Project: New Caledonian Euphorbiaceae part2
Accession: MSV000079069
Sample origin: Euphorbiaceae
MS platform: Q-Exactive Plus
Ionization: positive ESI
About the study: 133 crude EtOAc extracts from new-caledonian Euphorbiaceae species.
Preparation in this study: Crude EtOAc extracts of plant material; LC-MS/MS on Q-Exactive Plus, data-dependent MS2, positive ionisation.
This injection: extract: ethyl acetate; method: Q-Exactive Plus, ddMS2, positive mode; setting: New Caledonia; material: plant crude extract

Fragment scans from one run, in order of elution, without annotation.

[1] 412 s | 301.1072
237.0912 100
255.1017 95
209.0963 85
227.1067 85
213.0911 83
189.0547 73
301.1079 69
97.0653 56
69.0342 55
173.0600 50
241.0865 50
177.0547 45
185.0960 42
99.0082 41
69.0706 40
199.1120 39
143.0858 36
95.0497 35
121.0651 33
181.1014 30
257.1173 29
199.0754 28
197.0961 28
161.0600 26
211.1117 25
187.0753 25
149.0595 25
171.0809 24
159.0809 23
225.0912 21
283.0982 21
131.0859 20
273.1124 20
147.0440 20
223.0756 19
213.0568 19

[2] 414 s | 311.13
116.9721 100
174.9900 60
158.9949 34
173.0106 32
189.0056 31
140.0004 30
177.0055 29
98.0969 21
131.0003 16
145.0158 13
116.9842 13
128.0006 13
115.9642 12
265.0940 11
98.9616 8
209.1167 8
170.9947 8
143.0001 7
187.0271 6
171.9900 6
154.0163 6
157.9749 5
157.0159 5
156.9792 5
245.0679 5
185.0107 5
191.0214 4
162.9900 4
158.0110 4
125.9851 4
159.0315 4
155.0365 4
57.0705 3
288.1096 3
199.0268 3
229.0738 3

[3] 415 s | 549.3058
59.0499 100
71.0861 17
217.0485 8
177.0545 7
81.0703 5
209.0954 5
193.0856 5
301.1072 4
165.0547 4
85.1018 4
333.9792 4
429.1760 4
271.9566 4
125.0609 4
199.1121 3
81.0755 3

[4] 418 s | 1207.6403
615.3152 100
616.3185 17
597.3043 12
483.2725 10
415.1369 5
155.0319 4
553.3143 3
598.3085 2

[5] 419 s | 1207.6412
615.3147 100
616.3182 48
597.3038 14
483.2729 10
415.1361 6
598.3075 6
617.3206 6
155.0315 5
484.2751 4
553.3136 3

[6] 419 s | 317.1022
147.0443 100
175.0392 60
165.0549 58
193.0498 32
197.0965 31
225.0916 31
121.0653 28
149.0600 26
243.1017 23
201.0914 21
229.0860 21
97.0653 21
271.0971 19
95.0495 18
183.0808 17
253.0863 17
137.0596 15
227.1068 15
119.0493 15
209.0959 14
109.0653 14
215.1074 14
317.1030 12
135.0446 12
211.0760 11
169.0652 11
185.0965 11
67.0550 10
69.0705 10
125.0602 10
69.0341 10
173.0968 9
169.1015 9
199.1116 8
177.0555 8
159.0808 7

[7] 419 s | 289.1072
147.0442 100
165.0548 65
197.0961 26
109.0651 17
225.0916 16
243.1019 15
119.0495 14
169.1011 13
137.0598 13
215.1065 13
201.0916 11
97.0655 11
229.0851 10
95.0496 8
173.0960 8
148.0476 7
187.1118 7
135.0443 7
69.0705 7
81.0703 6
183.0804 6
159.0809 6
203.1786 5
125.0599 5
181.1014 5
199.1123 5
169.0652 5
69.0340 3
185.0959 3
211.0757 3
143.0856 3
67.0549 3
155.0854 3
187.0760 3
171.1175 3
107.0497 3

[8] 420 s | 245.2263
245.2262 100
161.1324 88
133.1012 79
121.1013 70
95.0859 62
81.0704 58
175.1481 56
147.1167 54
93.0702 48
107.0858 45
163.1480 44
119.0857 40
67.0549 36
149.1325 33
109.1014 33
91.0546 31
135.1168 28
69.0705 27
105.0702 25
79.0547 22
189.1636 19
123.1169 18
63.9326 15
57.0706 14
83.0860 13
137.1325 11
151.1480 10
177.1636 9
162.1352 8
134.1044 8
203.1792 8
55.0549 7
97.1016 7
148.1198 6
176.1515 6
71.0861 6

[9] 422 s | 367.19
174.9899 100
189.0055 98
173.0107 86
116.9720 72
158.9950 58
177.0056 55
145.0157 35
116.9847 29
131.0002 28
185.0105 26
181.0522 26
170.9948 24
203.0211 23
187.0263 22
303.1467 21
157.0159 19
199.0263 18
167.0366 15
140.0004 14
143.0002 14
191.0215 13
159.0311 11
155.0367 10
213.0421 9
162.9898 9
321.1573 7
141.0210 7
156.9796 7
285.1353 7
169.0520 6
153.0210 6
195.0674 6
115.9643 6
128.0006 5
171.0317 5
201.0420 5

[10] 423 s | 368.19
189.0057 100
174.9901 96
173.0108 82
116.9721 73
158.9950 55
177.0057 51
176.9856 37
191.0013 37
175.0061 37
131.0003 34
145.0157 32
116.9848 30
118.9676 27
160.9904 26
185.0107 24
181.0519 24
170.9951 23
157.0159 20
199.0262 20
203.0214 20
179.0005 19
187.0265 18
143.0002 16
140.0005 15
303.1469 14
167.0361 14
191.0213 13
147.0112 13
183.0480 12
174.0139 12
187.0066 11
190.0088 11
172.9903 10
132.9956 10
175.9942 10
155.0363 10

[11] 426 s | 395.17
98.0967 100
311.1167 46
182.1538 17
312.1192 5
57.0705 4
89.0601 4
99.0999 4
96.0810 3
85.0652 2
395.1746 2

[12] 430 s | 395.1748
98.0967 100
311.1169 49
182.1539 16
89.0602 4
312.1199 4
99.0999 3
395.1764 2
57.0705 2
96.0812 2

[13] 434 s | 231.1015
185.0961 100
147.0804 90
231.1015 85
157.1012 59
213.0910 32
161.0962 32
203.1066 32
142.0779 30
171.0804 30
175.1119 22
143.0859 21
189.0907 17
129.0702 17
167.0856 14
186.0999 13
63.9851 13
105.0702 12
173.0598 12
123.0444 11
187.1118 10
133.1013 10
119.0858 9
131.0855 9
148.0838 9
170.0723 9
159.0803 8
145.1011 8
135.0439 7
169.1013 7
69.0341 7
159.1162 7
95.0496 7
55.0185 6
147.1165 6
173.0963 6
133.0649 6

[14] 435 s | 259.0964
121.0650 100
213.0910 90
185.0961 68
259.0963 54
157.1012 43
231.1014 41
241.0860 25
171.0805 19
169.1012 18
203.1069 18
175.1117 18
143.0859 16
167.0856 15
195.0798 15
129.0698 13
69.0342 13
187.1118 13
189.0915 13
135.0439 12
145.1011 12
142.0777 12
123.0443 12
199.0751 12
161.0959 12
187.0755 11
215.1067 11
105.0701 11
159.0806 10
107.0493 10
217.0864 9
175.0754 9
131.0858 9
95.0497 9
214.0945 9
147.0804 9
159.1167 9

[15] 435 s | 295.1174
137.0598 100
95.0496 57
165.0911 40
203.1068 35
231.1017 32
185.0963 31
141.0545 26
175.1114 24
159.1168 21
213.0907 19
157.1013 19
147.0803 19
187.1121 16
81.0704 16
135.0806 15
123.0443 15
149.0962 15
175.0756 15
151.0395 15
131.0859 14
67.0549 14
109.0651 14
107.0859 13
189.0912 13
105.0703 13
169.1017 12
133.1015 12
145.1013 12
161.0962 12
83.0133 12
143.0858 12
93.0705 11
121.0648 11
55.0185 10
159.0807 9
121.1015 9

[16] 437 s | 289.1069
147.0441 100
165.0548 70
197.0961 30
225.0910 20
243.1015 17
215.1066 16
109.0651 16
137.0598 14
119.0494 13
201.0914 11
169.1010 11
97.0652 10
229.0856 10
199.1116 9
173.0962 8
183.0804 8
211.0754 7
95.0496 7
125.0599 6
63.9408 6
289.1079 6
187.1115 6
169.0651 6
148.0475 5
63.9447 5
181.1012 5
271.0973 5
227.1064 5
69.0707 5
253.0847 4
91.0545 4
185.0962 4
166.0583 4
135.0441 4
155.0859 4
179.0852 4

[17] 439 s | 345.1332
147.0804 100
175.0753 76
173.0601 70
185.0596 68
253.1223 67
263.1067 64
159.0805 61
203.0703 61
225.1277 53
281.1169 52
211.1119 52
185.0960 49
213.0914 47
197.0959 47
95.0496 42
69.0341 42
239.1066 42
137.0596 42
97.0651 41
187.0754 41
207.1172 41
235.1115 38
345.1335 37
193.0861 36
161.0596 35
163.0752 34
123.0445 34
237.1271 34
131.0856 33
327.1225 33
299.1271 32
239.0700 32
121.0655 30
157.0647 29
145.0650 28
109.0651 28

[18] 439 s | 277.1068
147.0805 100
185.0962 91
157.1013 74
97.0652 67
213.0913 55
193.0859 51
153.0548 47
135.0444 46
79.0549 45
203.1066 43
121.0650 42
107.0494 41
125.0599 40
175.1116 39
231.1017 39
95.0497 36
142.0775 31
161.0960 29
119.0859 29
105.0701 27
81.0705 25
189.0907 24
123.0445 24
159.1168 23
145.1014 23
145.0653 22
137.0597 22
171.0808 20
69.0705 20
109.0651 19
167.0856 18
169.1015 17
159.0804 16
135.1171 16
143.0855 16
69.0341 15

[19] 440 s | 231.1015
185.0962 100
231.1017 97
147.0805 81
157.1013 59
213.0910 41
161.0961 33
142.0779 32
171.0806 28
175.1119 24
203.1066 23
129.0701 18
143.0860 18
133.1011 17
167.0856 15
189.0904 11
173.0595 11
105.0702 10
159.0806 9
119.0858 9
145.0649 9
135.0442 9
123.0442 8
95.0496 8
55.0185 8
186.0995 8
69.0340 8
131.0854 8
145.1011 8
187.1116 7
148.0841 7
133.0649 7
117.0702 7
159.1167 7
169.1011 6
161.0601 6
147.1167 6

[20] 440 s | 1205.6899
614.3383 100
613.3353 80
385.1260 77
386.1292 41
615.3411 33
341.1360 21
342.1394 11
387.1317 8
616.3436 3
403.1367 2

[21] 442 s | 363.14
163.0754 100
177.0908 92
149.0961 91
97.0653 83
205.0864 76
147.0805 70
185.0963 65
95.0495 65
109.0651 57
253.1220 53
121.0649 53
121.1015 52
137.0595 52
213.0914 52
107.0859 51
159.0803 51
131.0854 51
173.0960 50
193.0862 48
225.1266 47
175.0760 46
69.0341 45
157.1017 44
135.0806 44
119.0855 37
123.0443 37
299.1276 37
271.1329 36
79.0547 35
105.0701 35
125.0596 35
171.0803 34
231.1020 34
215.1070 33
83.0495 32
201.0912 32

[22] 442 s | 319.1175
177.0547 100
217.0495 97
227.1066 45
171.0439 44
97.0652 41
125.0597 33
209.0957 32
133.0648 31
131.0494 28
159.0443 25
237.0918 23
255.1007 22
149.0604 20
181.1012 19
189.0548 19
95.0495 19
145.0649 18
79.0547 18
161.0596 17
205.0500 17
213.0905 16
199.1121 15
199.0387 15
197.0960 13
69.0704 13
121.0651 13
185.0958 12
117.0702 12
109.0651 12
199.0760 12
81.0704 11
301.1068 11
107.0496 11
245.1178 11
183.1169 7
143.0857 7

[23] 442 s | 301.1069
255.1016 100
177.0545 72
97.0652 61
149.0598 56
237.0911 55
121.0651 40
209.0960 40
227.1065 38
69.0341 31
159.0807 30
199.0752 28
213.0908 27
159.0442 27
187.0758 25
171.0798 24
215.0704 23
243.0653 23
169.0644 23
181.1018 22
131.0858 22
301.1070 22
185.0953 20
79.0547 20
199.1111 19
143.0852 19
211.1116 19
95.0496 19
197.0599 18
197.0963 18
239.1068 17
69.0704 17
125.0598 17
283.0956 15
241.0861 15
183.1174 13
195.0805 13

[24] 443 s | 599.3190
599.3195 100
399.1396 17
65.8863 11
417.1496 5
590.6684 4
91.0328 3
318.9715 3

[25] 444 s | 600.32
600.3201 100
399.1408 21
417.1509 18
400.1431 7
567.2927 6
475.8199 6
480.0240 5
397.0188 5
427.6786 5
204.8105 4
171.8520 4

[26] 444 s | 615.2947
63.9712 100
89.0603 33
386.1285 33
385.1244 28
63.9671 17
332.3825 8
490.2878 7
387.1243 7
308.2480 6
79.0846 6
159.0799 6

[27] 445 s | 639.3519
385.1265 100
639.3492 48
341.1366 24
386.1310 9
403.1391 2

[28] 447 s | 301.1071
237.0910 100
255.1017 96
301.1073 86
227.1067 86
209.0962 80
213.0910 74
69.0342 72
189.0547 67
97.0652 59
241.0858 58
177.0547 51
199.1116 46
95.0497 44
181.1012 43
143.0857 43
69.0706 42
185.0959 41
173.0598 41
121.0652 39
197.0961 38
149.0597 38
199.0755 36
171.0806 35
161.0600 33
99.0083 31
159.0807 28
257.1176 28
195.0806 27
187.0756 27
131.0858 26
147.0440 26
183.1172 25
157.1014 24
67.0549 23
211.1118 22
225.0913 22

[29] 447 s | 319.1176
177.0547 100
217.0497 96
227.1068 51
171.0441 51
97.0653 37
209.0965 36
125.0600 31
145.0651 29
133.0649 29
237.0909 29
149.0598 24
159.0443 23
131.0492 23
183.1170 22
199.1118 21
255.1012 21
95.0495 17
181.1010 16
161.0596 15
79.0548 15
241.0860 15
301.1066 15
173.0600 15
205.0499 14
189.0552 14
199.0385 13
69.0705 13
211.1122 12
185.0960 12
213.0904 11
187.0755 11
81.0704 11
107.0495 10
171.0803 10
117.0702 10
105.0703 10

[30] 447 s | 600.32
600.3243 100
555.3319 51
355.1524 34
556.3331 30
523.3037 16
89.0603 15
356.1562 15
567.2902 14
399.1409 12
59.0500 11
417.1514 9
381.7330 8
119.1281 7

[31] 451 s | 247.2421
121.1014 100
135.1169 69
95.0859 40
81.0704 40
107.0858 39
93.0703 37
67.0549 32
79.0548 25
149.1325 25
247.2418 24
109.1014 22
69.0705 12
83.0861 12
163.1480 11
123.1170 7
122.1047 6
57.0706 6
55.0549 5
177.1640 5
136.1202 5
97.1016 5
165.1636 4
151.1481 4
191.1795 3
71.0861 3
137.1325 3
94.0735 3
205.1950 2
85.1017 2
150.1361 2

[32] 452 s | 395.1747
98.0968 100
311.1170 44
182.1540 13
312.1197 4
99.1001 4
57.0706 3
96.0813 2
395.1749 2
81.0704 2

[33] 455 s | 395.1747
98.0967 100
311.1167 53
182.1537 16
312.1190 5
57.0705 4
81.0702 4
99.1001 3
69.0703 3
109.1013 2
96.0811 2
89.0600 2
294.0915 2
395.1729 2
147.1169 2

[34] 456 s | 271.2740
71.0860 100
57.0705 98
158.1538 10
62.0605 5
72.0895 5
104.0708 4
58.0657 4
95.0858 2

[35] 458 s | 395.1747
98.0968 100
311.1169 50
182.1538 17
312.1190 5
57.0705 4
99.1001 4
96.0810 3
95.0860 3
147.1167 3
109.1013 2
395.1753 2
81.0703 2
294.0915 2

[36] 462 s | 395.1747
98.0967 100
311.1168 49
182.1536 14
312.1200 4
57.0705 4
81.0702 3
99.1001 3
69.0705 3
294.0900 2
96.0811 2
145.1012 2
95.0860 2

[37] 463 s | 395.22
98.0967 100
311.1165 48
189.0052 37
174.9897 37
173.0104 33
158.9948 23
116.9719 21
177.0053 18
182.1536 16
185.0104 12
116.9846 11
145.0156 11
170.9946 11
131.0000 10
203.0210 9
199.0261 9
187.0260 9
181.0517 8
157.0155 7
167.0360 6
191.0211 6
143.0002 6
195.0674 5
209.0832 5
213.0414 5
140.0003 4
312.1193 4
155.0364 4
159.0308 4
313.1657 4
57.0705 4
171.0312 3
217.0363 3
99.0999 3
153.0205 3
331.1788 3

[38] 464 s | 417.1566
417.1562 100
98.0967 26
182.1538 12
236.0098 4
336.1655 2
400.1295 2
57.0705 1
95.0859 1
333.0988 1

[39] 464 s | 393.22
329.1769 100
309.1507 76
307.1350 37
311.1660 35
327.1610 31
347.1877 17
330.1798 12
325.1453 7
310.1535 7
149.0235 5
308.1376 4
312.1694 4
57.0705 4
263.0928 4
150.0262 3
277.1084 3
267.1038 3
328.1775 3
271.0988 3
305.1193 3
95.0857 3
90.9480 3
350.1771 2
71.0860 2
89.0601 2
83.0860 2
352.1912 2
273.1143 2

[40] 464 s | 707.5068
465.2823 100
619.4178 83
467.2976 77
337.2347 62
63.9786 52
321.1673 50
211.0573 49
267.1201 42
138.0287 36
339.2511 33
409.2578 33
479.2950 30
351.1776 27
481.3128 25
435.2717 24
493.3125 23
393.2580 23
523.3594 23
466.2837 18
689.4947 17
507.3282 17
322.1716 14
411.2729 14
309.1502 14
198.0499 13
395.2764 13
565.3696 12
381.1861 12
311.1466 11
277.2136 7
139.0367 7
208.1429 7
225.0732 7
620.4158 7
509.3442 7
521.3448 6
